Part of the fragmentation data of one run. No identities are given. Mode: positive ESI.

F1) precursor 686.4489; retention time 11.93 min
moz=423.2639; intensity=5
moz=452.2773; intensity=4
moz=533.3332; intensity=5
moz=591.3669; intensity=4
moz=671.1228; intensity=7
moz=686.4467; intensity=100

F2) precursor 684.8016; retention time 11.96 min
moz=559.5224; intensity=100
moz=591.3702; intensity=51

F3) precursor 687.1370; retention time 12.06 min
moz=438.8067; intensity=4
moz=685.4379; intensity=41
moz=687.1339; intensity=100

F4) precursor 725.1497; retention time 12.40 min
moz=203.1289; intensity=5
moz=417.2420; intensity=6
moz=685.4351; intensity=13
moz=686.4441; intensity=8
moz=706.8253; intensity=6
moz=725.1486; intensity=100

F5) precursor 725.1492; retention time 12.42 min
moz=423.2606; intensity=5
moz=423.7678; intensity=6
moz=475.2853; intensity=4
moz=591.3651; intensity=5
moz=685.4387; intensity=17
moz=686.4423; intensity=8
moz=709.8036; intensity=10
moz=725.1458; intensity=100

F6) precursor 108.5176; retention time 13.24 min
moz=57.9385; intensity=51
moz=72.9362; intensity=21
moz=87.0048; intensity=35
moz=90.9491; intensity=49
moz=97.0095; intensity=60
moz=99.9474; intensity=100
moz=101.9499; intensity=30
moz=106.0162; intensity=50

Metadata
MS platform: maXis
Study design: Untargeted LC-MS/MS metabolomics of a plate of fermented food samples (pickles, yogurt, tempeh, miso, bread, chocolate, salami and others) from the Global FoodOmics project. Samples are ethanol extracts with no designed treatment comparison; foods differ by type.
Run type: blank
Method: maXis Impact, C18 RP-UHPLC, positive mode LC-MS/MS
Project: GFOP - Food - Plate4 fermented
Repository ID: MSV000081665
